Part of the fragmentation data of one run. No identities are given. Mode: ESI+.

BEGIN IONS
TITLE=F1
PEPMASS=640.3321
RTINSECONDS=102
394.2353 999
277.1921 585
424.2469 522
305.1876 263
395.2377 251
196.1336 247
406.2351 234
230.1391 220
307.2026 180
335.1985 158
164.1088 153
392.1934 126
194.1185 114
425.2494 112
325.2144 96
460.2675 95
281.1503 83
442.2568 82
END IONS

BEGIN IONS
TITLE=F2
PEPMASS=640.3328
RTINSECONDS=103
394.2361 999
277.1916 579
424.2460 529
305.1873 300
196.1343 290
395.2373 271
406.2339 219
307.2024 195
230.1390 173
335.1985 149
194.1187 140
164.1078 121
392.1948 117
425.2493 112
227.1751 107
317.1872 95
212.1289 94
460.2686 94
END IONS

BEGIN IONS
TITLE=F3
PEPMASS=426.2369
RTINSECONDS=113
181.0983 999
153.1031 620
125.1082 493
265.1454 301
183.1125 215
155.1189 204
169.1335 164
108.0817 102
247.1333 101
343.1620 95
251.1384 86
123.0453 72
203.1090 68
133.0625 66
182.0998 66
211.1142 65
140.0410 61
225.0845 60
END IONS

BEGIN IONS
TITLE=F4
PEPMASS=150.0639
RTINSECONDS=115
105.0350 999
95.0496 376
77.0400 204
106.0413 55
END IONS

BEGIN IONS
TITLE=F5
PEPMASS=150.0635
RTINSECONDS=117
105.0353 999
95.0494 245
77.0401 137
96.0533 40
78.0422 38
150.0635 33
106.0411 27
END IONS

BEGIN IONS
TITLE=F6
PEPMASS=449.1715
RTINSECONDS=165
229.0992 999
184.0777 873
183.0936 280
130.0662 212
230.1024 168
185.0814 117
188.0719 87
156.0828 55
257.0930 45
146.0627 44
159.0910 43
128.1104 37
245.0776 35
271.1105 35
281.0988 30
187.0784 30
211.0876 28
86.0985 27
END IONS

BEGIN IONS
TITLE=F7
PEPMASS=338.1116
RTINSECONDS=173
181.0991 999
70.0675 446
209.0935 300
338.1145 285
181.0504 222
86.0987 213
84.0450 186
229.1567 181
132.1042 101
105.0349 99
108.0483 71
151.0826 70
147.0645 64
175.1244 64
105.0729 62
193.0816 60
230.1639 56
235.0914 56
END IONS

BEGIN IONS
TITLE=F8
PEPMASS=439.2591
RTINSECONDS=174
152.0725 999
265.1569 499
237.1626 439
439.2603 239
153.0754 106
266.1619 94
213.1265 93
368.2243 88
194.1185 77
154.0889 71
238.1649 69
267.1715 58
116.0719 52
229.1571 48
437.2137 48
437.1494 45
149.0641 38
105.0326 37
END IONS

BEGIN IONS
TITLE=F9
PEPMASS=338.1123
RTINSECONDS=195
338.1106 999
249.1170 424
105.0344 382
187.0790 377
180.1039 337
278.1773 335
247.0853 250
121.0673 240
159.0810 233
143.1105 231
161.1077 221
336.1937 221
126.0572 208
167.0730 195
177.0985 195
116.0715 187
322.1950 178
219.1044 174
END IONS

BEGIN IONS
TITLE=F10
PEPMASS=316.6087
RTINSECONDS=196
149.0614 999
105.0347 367
150.0656 121
249.1153 55
159.0834 41
151.0414 38
187.0773 37
98.9766 35
106.0386 34
167.0717 32
219.1032 29
110.9760 26
146.9983 24
END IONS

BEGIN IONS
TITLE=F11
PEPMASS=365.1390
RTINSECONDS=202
167.0729 999
181.0501 313
277.0710 241
152.0568 237
221.1655 236
120.0807 191
349.1703 157
105.0341 155
201.0484 149
215.0289 149
289.1184 149
109.1048 132
217.1106 130
END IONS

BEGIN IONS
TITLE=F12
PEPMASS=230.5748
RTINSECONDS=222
105.0354 999
215.0255 702
149.0620 552
197.0150 451
179.0038 248
160.9928 115
95.0506 100
106.0387 99
150.0651 86
77.0405 65
216.0289 58
163.0298 49
198.0179 41
119.0031 27
181.0407 27
117.0024 24
145.0184 20
END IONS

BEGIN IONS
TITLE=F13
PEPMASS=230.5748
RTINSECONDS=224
105.0355 999
215.0256 715
149.0616 500
197.0149 457
179.0042 265
160.9935 125
95.0509 102
106.0386 99
77.0407 74
150.0655 69
216.0302 64
163.0300 53
198.0178 40
119.0038 27
145.0194 27
181.0400 24
END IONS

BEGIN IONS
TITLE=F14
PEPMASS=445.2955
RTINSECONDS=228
233.0818 999
234.0845 130
133.0891 50
89.0613 37
301.1008 25
END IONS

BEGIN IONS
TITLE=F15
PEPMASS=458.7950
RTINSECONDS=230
133.0882 999
89.0613 964
233.0803 407
177.1140 335
102.0690 206
80.0564 131
124.0823 126
251.1670 117
221.1408 102
457.2350 97
247.0609 96
73.0313 83
249.1521 82
232.0703 74
134.0916 71
144.0790 71
87.0465 68
117.0926 64
END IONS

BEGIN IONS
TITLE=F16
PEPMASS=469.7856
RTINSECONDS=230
133.0881 999
344.1784 859
89.0616 632
177.1141 498
467.2711 426
468.2617 222
144.0791 212
233.0772 201
343.1665 189
221.1416 174
166.0919 160
229.1001 144
447.2472 140
218.1029 140
345.1835 139
131.0889 137
196.0877 134
251.0848 126
END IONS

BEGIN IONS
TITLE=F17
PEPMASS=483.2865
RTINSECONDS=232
133.0880 999
335.2417 923
89.0618 809
410.2764 685
177.1145 408
428.2865 356
317.2308 321
336.2456 291
353.2544 257
227.1462 233
144.0793 163
411.2798 159
158.0830 158
159.1192 156
209.1348 150
253.1636 148
124.0835 139
429.2892 135
END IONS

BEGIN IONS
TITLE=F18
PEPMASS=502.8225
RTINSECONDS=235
133.0875 999
89.0614 836
177.1142 420
144.0784 138
124.0825 116
102.0702 113
80.0570 83
501.2697 81
155.0997 74
87.0467 67
221.1423 66
277.1089 58
131.0726 56
73.0299 42
134.0897 41
166.0912 41
146.0947 39
188.1018 34
END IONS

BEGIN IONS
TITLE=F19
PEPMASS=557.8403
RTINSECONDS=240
133.0877 999
89.0616 592
177.1147 453
144.0796 316
166.0925 219
221.1413 155
188.1062 151
155.1022 101
134.0919 96
87.0466 92
277.0991 87
124.0837 67
102.0699 66
131.0712 55
178.1185 55
199.0975 54
175.1040 48
210.1175 48
END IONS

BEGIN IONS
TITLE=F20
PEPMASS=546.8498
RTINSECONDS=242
337.1100 999
338.1137 150
233.0804 116
133.0883 69
89.0611 45
177.1138 43
335.1887 40
478.2639 36
460.2531 36
335.2425 32
102.0698 31
END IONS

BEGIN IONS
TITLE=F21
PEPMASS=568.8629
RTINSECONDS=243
156.0827 999
384.1972 453
133.0876 383
89.0615 304
177.1142 184
342.1861 133
183.0955 124
385.1983 102
239.1211 89
157.0861 89
567.3145 88
144.0785 74
80.0567 55
166.0925 55
102.0688 53
124.0826 53
343.1897 47
221.1405 39
END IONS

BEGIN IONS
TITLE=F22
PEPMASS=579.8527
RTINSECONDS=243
133.0877 999
89.0617 523
177.1149 376
124.0817 174
337.1098 143
126.0244 140
102.0689 137
337.2563 126
462.2757 103
144.0793 100
155.1013 96
87.0466 92
134.0914 88
487.1727 88
221.1417 83
80.0571 80
267.1597 72
166.0907 71
END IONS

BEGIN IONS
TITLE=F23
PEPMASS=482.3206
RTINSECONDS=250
335.2448 999
428.2867 454
410.2778 437
353.2536 395
336.2479 268
317.2338 259
159.1203 206
158.0867 178
227.1469 158
211.1519 149
145.1040 139
235.1521 122
199.1522 113
354.2589 110
429.2924 109
171.1221 108
253.1593 108
229.1625 106
END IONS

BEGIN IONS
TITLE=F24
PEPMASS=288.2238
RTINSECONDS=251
85.0309 999
288.2238 250
229.1498 136
144.1050 134
127.1159 50
107.0889 30
105.0726 26
129.0779 25
86.0321 25
145.1048 22
81.0741 21
145.1292 21
END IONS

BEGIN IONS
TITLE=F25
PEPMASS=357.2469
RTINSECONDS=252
84.0835 999
130.0893 881
147.1186 353
293.2291 202
133.1042 146
129.1053 113
193.1265 107
275.2173 100
357.2470 99
321.2239 70
165.1318 66
85.0871 57
163.0816 48
105.0363 46
339.2360 46
131.0916 45
105.0730 43
276.2056 40
END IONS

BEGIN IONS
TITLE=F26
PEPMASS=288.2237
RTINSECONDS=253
85.0310 999
288.2247 205
229.1485 145
144.1055 89
105.0372 58
133.1047 57
247.0933 57
107.0882 54
99.0474 49
127.1172 47
123.0819 42
182.0857 42
215.0251 39
147.1222 37
END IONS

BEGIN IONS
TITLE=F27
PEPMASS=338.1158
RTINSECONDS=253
338.1152 999
180.0908 661
336.1955 473
247.0912 247
105.0374 237
161.1015 226
215.0286 226
137.1011 221
151.0746 216
123.0841 214
109.1037 205
121.0681 200
137.0654 196
127.1158 189
229.0800 186
143.0885 182
153.0939 177
161.0731 177
END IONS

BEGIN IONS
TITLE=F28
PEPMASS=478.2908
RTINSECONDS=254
135.0833 999
331.2128 837
223.1529 513
209.1366 456
349.2238 437
332.2152 293
241.1625 267
475.2614 228
137.0626 226
133.0886 218
89.0623 183
158.0843 152
299.1442 145
121.0678 131
350.2254 127
424.2597 117
231.1780 111
213.1691 111
END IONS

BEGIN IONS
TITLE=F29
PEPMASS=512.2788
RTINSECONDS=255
126.0248 999
333.2280 589
355.2712 460
337.2602 427
462.2772 422
480.2877 370
209.1361 330
476.2570 195
319.2505 190
351.2393 184
208.0688 171
159.1206 167
334.2332 164
161.1351 152
199.1496 134
227.1472 117
315.2189 104
173.1360 99
END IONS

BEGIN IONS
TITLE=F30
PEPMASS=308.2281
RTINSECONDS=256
308.2286 999
290.2170 624
291.2215 127
179.1336 86
262.2196 81
136.0788 59
122.0618 35
192.1416 33
149.1005 30
107.0881 28
178.1267 27
119.0881 19
137.0869 19
123.0733 18
151.1138 17
263.2292 15
131.0871 14
109.1031 13
END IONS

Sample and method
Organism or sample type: Homo sapiens
Instrument: maXis
Preparation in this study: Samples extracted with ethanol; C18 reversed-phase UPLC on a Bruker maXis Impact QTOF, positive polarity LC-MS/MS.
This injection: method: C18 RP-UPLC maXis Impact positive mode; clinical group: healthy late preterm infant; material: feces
